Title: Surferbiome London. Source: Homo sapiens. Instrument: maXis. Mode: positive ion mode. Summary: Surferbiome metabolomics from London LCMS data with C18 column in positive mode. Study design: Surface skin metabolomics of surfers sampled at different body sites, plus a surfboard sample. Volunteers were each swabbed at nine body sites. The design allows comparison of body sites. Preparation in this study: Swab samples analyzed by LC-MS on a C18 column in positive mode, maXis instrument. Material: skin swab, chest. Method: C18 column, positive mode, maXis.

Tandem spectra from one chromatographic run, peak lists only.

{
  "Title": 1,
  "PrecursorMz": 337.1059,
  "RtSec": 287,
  "data": [[107.0917, 611], [115.1142, 759], [123.0416, 611], [125.0980, 815], [141.0967, 620], [153.0885, 695], [167.1105, 685], [201.1728, 630], [202.1241, 685], [219.1364, 880], [225.1149, 639], [261.1863, 639], [277.1837, 741], [284.7355, 815], [303.2367, 685], [318.1701, 787], [319.2255, 620], [321.2431, 935], [330.1775, 713], [335.1851, 880], [335.2179, 1639], [337.1061, 10000]]
}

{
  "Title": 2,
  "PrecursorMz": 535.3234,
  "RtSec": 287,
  "data": [[111.0800, 1185], [129.0559, 1333], [143.1120, 1079], [161.0962, 1058], [175.1117, 1301], [183.1058, 1428], [184.0749, 3428], [219.1069, 1450], [227.1291, 1301], [269.1379, 1450], [335.1888, 1164], [339.2009, 1174], [357.2263, 1079], [515.2993, 1396], [518.3260, 2339], [519.3225, 2487], [520.3142, 1090], [533.2286, 1174], [533.3058, 4475], [533.3481, 2371], [533.4099, 1439], [535.3246, 10000]]
}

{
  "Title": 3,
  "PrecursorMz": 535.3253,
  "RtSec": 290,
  "data": [[104.1093, 3281], [111.0818, 1185], [125.0980, 1394], [147.1222, 1295], [151.0811, 1383], [151.1126, 1713], [167.1106, 1493], [184.0759, 8691], [189.0926, 1130], [249.1454, 1592], [336.1906, 1229], [393.2230, 1844], [483.3138, 1130], [499.3113, 1647], [501.3162, 1328], [517.2741, 1240], [517.3053, 1548], [518.3206, 3699], [519.3378, 3206], [533.3095, 8066], [533.3707, 1394], [535.3262, 10000]]
}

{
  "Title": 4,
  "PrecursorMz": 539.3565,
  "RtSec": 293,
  "data": [[93.0708, 4141], [99.0460, 4243], [123.0817, 3030], [143.1083, 6997], [147.1191, 5229], [149.1011, 3081], [151.1160, 3711], [159.1210, 3484], [197.1203, 3257], [209.1535, 2930], [221.1615, 3687], [275.2017, 2981], [377.2375, 3181], [489.3531, 4622], [503.3375, 4570], [505.3501, 4192], [519.3325, 4849], [521.3441, 4519], [523.3644, 3208], [536.3312, 6265], [537.2691, 3384], [537.3425, 10000]]
}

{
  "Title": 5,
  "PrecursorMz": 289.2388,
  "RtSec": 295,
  "data": [[97.0284, 3750], [97.1012, 3479], [107.0885, 7393], [114.0865, 3696], [127.1190, 4456], [137.0950, 3696], [151.1509, 4185], [152.0893, 4185], [183.0827, 3914], [185.0630, 3479], [208.1257, 3696], [211.1651, 3696], [215.1003, 4185], [216.1014, 3860], [217.1966, 7119], [235.2066, 10000], [239.1976, 3586], [249.1275, 3967], [253.2150, 3479], [270.1123, 3640], [273.1871, 4512], [273.2315, 6030]]
}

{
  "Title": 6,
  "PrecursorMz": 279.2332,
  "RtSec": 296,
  "data": [[93.0709, 3208], [95.0878, 3586], [121.1044, 4519], [127.1145, 2954], [149.0974, 3435], [151.0757, 2096], [161.1308, 2020], [176.1512, 2273], [179.1398, 2424], [181.1248, 2954], [205.1079, 2981], [213.0900, 1919], [221.1505, 2551], [228.1221, 2122], [233.1331, 2651], [239.1202, 1945], [257.8045, 1869], [260.1750, 1945], [260.2199, 1869], [261.1025, 2046], [261.2224, 2778], [279.2338, 10000]]
}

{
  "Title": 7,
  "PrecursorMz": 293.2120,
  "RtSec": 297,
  "data": [[95.0862, 3672], [107.0862, 2764], [125.1000, 2654], [131.1007, 2690], [135.0771, 4836], [139.1130, 4326], [145.1026, 4292], [149.0993, 2800], [161.0961, 6328], [163.1135, 4036], [169.0997, 2910], [170.1015, 2690], [177.1287, 2727], [177.1639, 7129], [195.1075, 4292], [229.1981, 2981], [259.2025, 3381], [274.1862, 3708], [275.1957, 7202], [277.2162, 4473], [289.1461, 3018], [293.2124, 10000]]
}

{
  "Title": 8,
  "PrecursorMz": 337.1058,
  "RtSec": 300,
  "data": [[93.0725, 503], [95.0878, 948], [111.1123, 503], [124.9342, 488], [136.0520, 708], [138.1326, 1182], [163.0780, 729], [167.1310, 538], [176.0829, 609], [204.1385, 517], [214.0577, 495], [224.1050, 602], [227.1700, 573], [261.0643, 495], [285.1416, 488], [301.2218, 587], [307.1581, 566], [320.2350, 644], [335.1905, 559], [335.2191, 1521], [335.3028, 538], [337.1073, 10000]]
}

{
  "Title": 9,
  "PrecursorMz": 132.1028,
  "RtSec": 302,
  "data": [[86.0978, 8530], [87.1002, 2556], [132.1031, 10000]]
}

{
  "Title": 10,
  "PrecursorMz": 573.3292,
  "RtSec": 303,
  "data": [[99.0457, 2505], [123.0811, 2539], [143.1072, 4006], [149.0978, 3650], [151.1101, 2415], [155.1071, 2487], [171.1026, 5259], [183.0999, 2612], [227.1293, 4688], [227.1639, 2666], [229.1534, 2576], [245.1390, 2754], [261.1107, 7944], [262.1156, 3059], [337.1065, 10000], [365.1346, 7100], [385.2213, 4490], [413.2181, 3149], [414.2242, 3311], [519.3339, 3613], [553.3339, 2629], [555.3189, 9336]]
}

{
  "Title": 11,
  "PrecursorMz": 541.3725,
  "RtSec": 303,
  "data": [[91.0565, 4700], [125.0933, 5039], [143.1117, 4661], [153.0884, 4399], [159.1161, 10000], [163.1115, 5225], [175.1153, 5000], [183.1388, 5073], [209.1560, 6880], [215.1438, 8535], [227.1647, 4436], [261.1038, 4661], [277.1763, 5415], [343.2244, 4548], [470.3319, 6279], [487.3367, 4360], [489.3571, 4324], [522.3544, 5225], [523.3596, 5679], [538.3532, 5337], [539.3318, 4548], [539.3383, 5073]]
}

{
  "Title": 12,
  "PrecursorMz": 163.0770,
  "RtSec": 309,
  "data": [[91.0545, 656], [98.9766, 816], [105.0349, 4097], [105.0779, 190], [105.1228, 175], [106.0358, 598], [106.0686, 306], [110.9280, 1035], [123.0726, 364], [131.0487, 1619], [147.1148, 743], [152.0819, 219], [160.0780, 1021], [161.1361, 773], [163.0771, 10000]]
}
